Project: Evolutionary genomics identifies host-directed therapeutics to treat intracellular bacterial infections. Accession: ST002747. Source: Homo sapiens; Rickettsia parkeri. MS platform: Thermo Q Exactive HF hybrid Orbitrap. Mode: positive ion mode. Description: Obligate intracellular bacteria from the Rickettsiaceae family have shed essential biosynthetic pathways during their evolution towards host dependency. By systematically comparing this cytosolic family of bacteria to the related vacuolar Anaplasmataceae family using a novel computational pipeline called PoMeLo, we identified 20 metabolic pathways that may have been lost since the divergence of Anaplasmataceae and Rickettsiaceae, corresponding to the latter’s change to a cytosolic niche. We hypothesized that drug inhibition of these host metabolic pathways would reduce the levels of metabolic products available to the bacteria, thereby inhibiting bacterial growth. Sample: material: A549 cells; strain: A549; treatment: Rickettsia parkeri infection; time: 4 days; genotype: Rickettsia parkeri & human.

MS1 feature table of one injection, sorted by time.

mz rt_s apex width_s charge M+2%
136.062 299 6.0e6 5 - -
112.112 299 5.3e6 5 - -
167.093 299 3.0e6 14 - -
118.065 300 5.8e6 41 - -
84.081 301 3.2e6 5 - -
100.112 302 9.2e6 5 1 -
141.959 303 4.5e6 2 - -
84.081 306 3.4e6 17 - -
104.101 306 6.3e6 7 - -
104.127 307 3.0e6 3 - -
105.111 308 9.1e7 2 - -
113.163 308 1.3e7 4 - -
158.027 308 3.6e6 42 - -
104.088 309 5.6e6 2 1 -
104.113 309 4.6e6 6 - -
104.103 309 1.3e7 4 - -
104.100 309 4.2e6 4 - -
104.114 309 4.0e6 8 - -
105.110 309 1.1e8 2 1 -
113.163 310 1.6e7 5 1 -
104.107 310 2.1e9 6 - -
106.111 310 4.9e6 9 - -
141.959 311 5.5e6 16 - -
104.107 313 2.0e9 3 1 -
74.096 313 3.8e6 9 - -
105.114 313 2.7e6 2 - -
302.196 314 5.5e6 3 1 -
703.574 314 7.5e6 4 1 11
104.112 314 4.3e6 3 - -
104.112 315 8.7e6 8 - -
74.096 317 5.2e6 3 - -
90.055 317 4.7e6 7 1 -
246.170 318 1.4e7 6 1 1
529.399 318 5.7e6 5 1 5
159.113 318 2.9e6 9 1 -
522.355 318 4.1e6 8 1 -
496.340 321 1.7e7 6 1 4
233.149 322 7.2e6 8 1 2
494.324 322 4.8e6 13 - -
191.048 324 2.9e7 11 1 4
482.360 324 6.9e6 5 1 5
202.180 327 1.6e7 6 1 -
85.132 327 1.2e7 2 - -
85.132 329 5.0e7 2 1 -
169.257 329 2.9e6 3 1 -
74.096 329 6.1e6 13 - -
85.132 330 5.5e7 3 1 -
141.959 330 3.5e6 3 - -
496.340 332 5.1e6 3 1 5
141.959 334 3.0e6 12 - -
120.066 339 6.9e6 7 1 -
90.091 340 8.8e6 4 1 -
118.065 341 5.1e6 8 - -
232.154 341 2.3e7 5 1 1
219.134 343 4.5e6 6 - -
74.096 346 3.9e6 2 - -
790.559 348 3.1e6 3 1 13
762.528 348 3.1e6 4 1 11
161.092 350 6.0e6 5 - -
74.060 352 7.8e6 3 1 -
74.060 353 7.9e6 3 1 -
74.096 355 3.8e6 9 - -
147.076 355 3.3e6 6 1 -
235.119 357 3.3e6 5 1 -
74.096 358 3.8e6 2 - -
74.096 359 3.8e6 4 - -
118.065 361 4.7e6 7 - -
106.086 362 1.0e7 4 1 1
245.186 362 1.3e7 4 1 1
161.092 362 9.4e6 7 - -
144.066 362 2.9e6 7 1 -
74.096 363 3.7e6 5 - -
118.065 364 4.8e6 2 - -
118.065 367 4.6e6 5 - -
137.046 368 3.4e6 2 - -
90.091 369 7.4e6 4 1 -
74.096 369 4.1e6 2 - -
221.170 369 4.5e6 2 2 -
137.071 372 7.8e8 5 1 -
140.090 372 5.2e7 6 1 -
138.068 372 5.5e6 6 1 -
74.096 372 3.5e6 3 - -
221.170 373 1.6e7 2 2 -
243.183 373 5.3e6 2 2 -
60.056 373 2.8e7 2 - -
60.056 374 3.1e7 2 - -
199.157 374 6.1e6 3 2 -
74.096 374 3.8e6 2 - -
60.056 375 3.1e7 2 - -
328.136 375 3.0e6 4 1 -
60.056 376 3.9e7 2 1 -
74.096 376 3.6e6 3 - -
118.065 377 5.0e6 11 - -
158.027 377 2.8e6 55 - -
170.092 377 6.2e6 7 1 -
76.076 377 3.6e6 2 - -
218.139 378 9.0e7 4 1 1
137.046 379 2.6e7 7 1 -
269.088 379 1.5e7 10 1 2
76.076 380 5.7e6 5 1 -
74.096 380 3.7e6 4 - -
137.046 381 2.5e7 4 - -
291.070 381 5.0e6 16 1 -
118.065 383 4.5e6 4 - -
74.096 383 3.9e6 5 - -
524.298 384 4.7e6 5 1 -
714.451 384 3.8e6 4 1 8
203.103 384 3.4e6 7 1 -
526.314 387 1.1e7 3 1 5
118.065 387 4.3e6 3 - -
160.133 387 1.5e7 2 - -
152.057 389 2.1e7 6 1 -
160.133 390 3.0e7 4 1 -
231.170 390 3.6e7 3 1 1
601.335 392 6.6e6 3 1 6
265.155 393 5.6e6 3 1 -
74.096 394 3.4e6 8 - -
150.112 394 2.6e6 4 - -
230.186 395 2.0e7 3 1 1
150.112 395 2.7e6 3 1 -
118.065 397 4.1e6 10 - -
711.070 403 4.4e6 11 - -
713.067 403 5.1e6 11 1 79
205.097 408 3.7e6 4 1 -
210.129 408 4.3e6 4 1 -
114.893 410 8.8e6 3 - -
166.086 410 7.5e6 5 1 -
174.136 411 6.1e6 5 1 -
112.896 412 2.6e7 5 - -
132.102 420 4.4e7 2 1 -
86.096 420 7.0e6 3 1 -
133.105 420 2.9e6 3 1 -
118.065 420 3.8e6 8 - -
204.123 422 3.2e8 3 1 1
207.142 422 5.9e7 3 1 1
112.896 422 3.1e6 3 - -
74.096 422 2.8e6 5 - -
112.896 424 2.8e6 6 - -
144.102 424 5.1e6 3 1 -
74.096 425 3.2e6 5 - -
262.165 425 4.0e6 3 1 2
86.096 428 7.8e6 2 - -
118.065 429 3.6e6 19 - -
132.102 430 7.1e7 4 1 -
86.096 430 1.8e7 3 1 -
260.053 430 5.3e6 6 1 8
133.105 430 4.8e6 4 1 -
242.118 430 4.0e6 3 1 -
204.087 430 2.9e6 7 1 -
284.099 431 5.4e6 4 1 -
121.105 431 3.4e6 2 1 -
118.086 432 5.5e8 3 1 -
119.090 432 3.0e7 3 1 -
74.096 432 4.2e6 10 1 -
156.042 432 3.3e6 4 1 8
62.060 434 4.7e6 5 1 -
217.155 434 6.1e6 4 1 -
262.069 436 8.5e6 3 1 7
224.113 436 2.7e7 3 1 1
246.095 437 7.1e6 3 1 1
419.232 437 2.7e6 2 1 3
282.120 440 5.0e6 4 1 -
150.058 441 1.3e7 2 1 4
158.109 442 6.7e6 2 1 4
131.118 442 1.0e7 3 1 -
146.118 443 4.7e7 2 1 -
64.016 444 2.6e7 2 - -
90.977 444 5.1e7 1 - -
158.964 444 1.9e7 2 - -
244.079 446 4.8e6 5 1 -
90.977 448 2.2e8 5 - -
236.071 449 7.4e6 30 - -
64.016 450 6.6e7 8 1 -
132.003 450 4.2e6 10 - -
226.951 452 3.0e8 20 - -
90.977 452 2.2e8 5 1 -
158.964 452 1.0e8 8 - -
362.926 452 5.0e7 16 1 2
294.939 452 4.7e7 20 1 2
430.914 452 3.5e7 16 1 3
498.901 452 2.0e7 15 1 -
566.888 452 1.3e7 15 1 4
634.876 452 9.6e6 11 1 4
702.863 452 6.8e6 12 1 -
770.850 452 4.6e6 13 1 -
838.838 452 3.2e6 13 1 -
397.165 455 1.8e7 3 1 4
158.964 455 1.0e8 4 1 -
64.016 455 6.2e7 7 - -
227.955 455 1.1e7 20 - -
228.956 455 3.8e6 20 - -
105.042 455 2.9e6 12 - -
90.977 456 1.9e8 8 - -
162.076 456 6.0e6 6 1 -
206.040 456 4.4e6 6 - -
158.964 459 8.3e7 14 - -
246.095 459 1.9e7 4 1 2
203.223 461 2.8e6 16 - -
64.016 463 5.2e7 5 - -
90.977 464 1.5e8 2 - -
160.034 469 2.7e6 9 - -
162.112 470 5.9e7 9 1 -
64.016 470 4.8e7 1 - -
118.086 470 3.2e6 22 - -
64.016 471 4.7e7 2 - -
165.131 471 1.5e7 9 1 1
205.068 472 1.5e7 5 1 -
184.094 472 5.9e6 7 1 -
90.977 472 1.4e8 4 - -
64.016 473 4.8e7 2 - -
116.071 473 1.1e7 10 1 -
90.977 475 8.3e7 2 - -
122.081 478 6.4e6 4 1 -
175.108 478 3.0e6 3 1 -
261.088 481 6.9e6 3 1 4
239.106 481 2.2e7 3 1 4
118.065 482 4.6e6 17 - -
90.055 483 2.0e7 2 1 -
219.134 483 3.4e6 4 1 2
132.077 483 2.3e8 2 1 -
93.074 483 2.2e7 1 - -
154.059 483 1.7e7 2 1 -
136.048 484 5.8e6 2 1 -
263.146 484 4.3e6 2 1 -
90.055 484 5.2e7 2 - -
133.080 484 1.0e7 3 1 -
135.096 484 2.9e6 3 1 -
137.038 485 6.5e6 6 1 -
93.074 485 3.7e8 2 1 -
90.055 485 8.2e7 3 1 1
64.016 485 2.9e6 4 - -
91.058 485 3.3e6 3 1 42
335.095 486 6.4e6 4 - -
94.077 488 3.7e6 2 - -
269.161 488 3.1e6 3 1 -
305.098 490 3.1e6 2 1 5
118.065 493 4.9e6 10 - -
203.175 494 8.0e6 4 1 -
129.066 494 7.1e6 3 1 -
217.118 495 1.3e7 3 1 1
175.108 495 2.9e6 3 1 -
120.066 495 8.1e7 4 1 1
102.055 495 1.1e7 4 1 -
74.060 495 5.0e6 3 - -
121.069 495 3.7e6 3 1 -
335.095 495 3.6e6 3 1 -
173.092 496 2.5e7 3 1 -
247.129 498 7.4e6 3 1 1
93.074 498 5.0e6 8 - -
568.309 498 2.8e6 3 1 7
161.092 500 1.4e7 3 1 1
233.113 500 4.1e6 3 1 1
179.048 500 1.6e7 4 1 4
608.352 501 2.7e6 4 2 -
205.118 501 8.5e6 3 1 1
161.128 502 1.7e7 4 1 -
144.102 502 3.3e6 4 1 -
76.039 503 1.4e7 3 1 -
122.081 503 3.7e6 8 1 -
247.129 503 3.7e6 2 1 -
406.132 505 5.5e7 5 1 3
401.176 505 3.0e6 3 1 3
384.150 505 9.2e6 3 1 3
246.145 505 5.9e6 3 1 -
245.113 508 1.7e7 3 1 1
118.065 510 4.8e6 18 - -
132.077 510 4.9e6 5 - -
375.198 510 4.5e6 2 1 2
174.103 512 1.6e8 3 1 5
196.085 512 2.7e7 3 1 4
173.097 512 1.4e7 3 - -
347.200 512 7.7e6 2 1 8
166.053 512 6.6e6 3 1 4
369.181 512 3.9e6 2 1 7
157.077 513 4.5e6 3 1 4
88.069 513 2.8e6 1 - -
169.058 514 5.0e6 3 1 -
325.204 514 2.8e6 2 1 -
147.076 514 8.4e7 3 1 1
130.050 514 3.3e7 3 1 -
84.044 514 4.9e6 2 1 -
152.108 515 2.2e8 3 1 1
135.081 515 7.0e7 5 1 1
151.102 515 1.9e7 4 1 8
134.075 515 1.1e7 3 - -
174.090 515 1.1e7 4 1 -
88.070 515 6.6e6 3 1 7
89.076 515 9.0e6 4 1 -
280.092 516 3.2e7 3 1 2
515.213 516 2.6e7 2 1 4
537.195 516 4.9e6 2 1 -
258.110 517 1.0e9 4 1 1
64.527 517 1.1e7 3 - -
64.528 517 8.3e6 2 - -
104.107 517 7.6e6 4 1 -
184.073 517 2.7e6 6 - -
64.526 517 1.0e7 4 - -
203.103 517 5.1e6 5 1 -
106.050 518 9.3e6 2 - -
322.077 518 5.3e7 3 1 2
106.050 520 1.5e7 2 1 -
109.069 520 1.1e7 3 1 -
244.129 520 1.7e7 2 1 1
219.097 520 6.5e6 3 1 -
344.059 520 5.0e6 6 1 3
245.113 520 5.0e6 5 1 -
118.065 521 4.4e6 7 - -
191.103 522 3.4e6 4 1 -
132.077 522 8.1e6 5 - -
123.055 522 2.7e6 36 - -
133.061 523 1.7e7 3 1 1
118.065 523 4.7e6 2 - -
322.187 524 2.7e6 4 1 -
159.149 525 3.5e6 4 1 -
86.057 525 3.1e6 2 - -
148.060 525 2.8e8 2 1 1
84.044 525 1.9e7 2 1 -
385.129 525 9.9e6 4 1 4
151.079 525 1.2e8 3 1 1
133.069 525 1.3e7 4 1 -
87.063 525 7.1e6 3 1 2
152.083 525 6.4e6 3 - -
153.092 525 6.3e6 3 1 -
150.073 525 5.0e6 3 1 8
105.074 525 3.5e6 4 1 -
218.113 526 3.5e6 4 1 -
130.050 526 4.3e7 3 1 1
84.044 526 2.2e7 2 1 -
102.055 526 8.9e6 3 1 -
332.147 527 5.1e6 3 1 -
288.203 527 8.1e6 3 1 -
176.103 529 1.1e8 5 1 1
159.076 529 3.6e7 5 1 1
198.085 529 7.0e6 5 1 -
351.199 529 4.4e6 3 1 -
113.071 529 3.0e6 5 - -
158.027 529 3.2e6 59 - -
100.076 530 6.8e6 5 1 -
188.176 530 3.9e8 4 1 -
189.173 530 3.5e6 4 1 -
171.149 530 1.2e7 4 1 -
183.147 530 3.1e6 5 - -
216.063 532 8.6e6 5 1 -
310.113 534 3.1e6 5 1 -
170.092 534 7.3e6 9 1 -
288.203 534 5.5e6 3 1 -
219.098 534 4.7e6 4 1 -
203.150 536 1.8e8 3 1 -
380.112 536 7.7e6 3 1 4
118.065 538 4.9e6 22 1 -
290.135 538 3.2e6 3 1 -
132.077 540 8.8e6 24 - -
348.070 541 1.5e7 6 1 2
330.073 542 4.7e6 4 1 4
308.091 542 1.6e8 3 1 4
615.175 542 3.5e6 3 1 11
219.098 542 3.0e6 3 1 -
231.098 545 1.4e7 3 1 1
325.043 546 1.1e7 2 1 -
206.055 546 7.1e6 1 - -
353.124 546 5.1e6 1 - -
367.139 547 3.9e7 2 - -
170.058 547 1.1e7 2 - -
508.109 547 6.4e6 2 - -
184.073 547 1.4e9 3 1 1
125.000 547 4.9e6 2 - -
185.071 547 4.2e6 2 - -
86.096 547 2.8e6 3 - -
203.150 549 3.1e7 2 1 -
98.984 549 1.8e7 7 - -
196.961 549 3.8e6 7 - -
134.045 550 2.0e7 3 1 1
206.152 551 4.4e6 4 2 -
188.176 551 1.9e7 3 1 -
185.128 553 8.5e6 3 2 -
179.128 553 7.4e6 3 2 -
369.249 553 6.8e6 2 1 3
357.249 553 5.6e6 3 1 2
285.168 556 4.8e6 3 2 -
118.065 557 5.0e6 11 - -
189.160 557 3.3e7 3 1 -
279.198 557 9.1e6 3 2 -
246.181 557 1.2e7 3 1 1
312.179 561 5.2e6 3 3 -
353.211 561 3.8e6 3 2 -
89.107 562 5.6e6 3 1 -
72.081 562 5.5e6 3 1 -
249.108 563 6.5e6 3 1 -
310.113 563 3.0e6 7 - -
417.271 563 2.9e6 3 1 -
277.103 564 3.4e6 3 1 -
205.155 565 3.3e7 3 1 1
156.077 565 5.0e7 3 1 -
110.071 565 5.5e6 2 1 -
188.115 566 1.1e7 3 2 -
375.224 566 3.8e6 3 1 -
110.071 566 3.7e6 2 - -
282.118 567 3.7e6 3 1 -
175.119 569 5.3e7 3 1 -
182.163 569 5.0e7 3 1 -
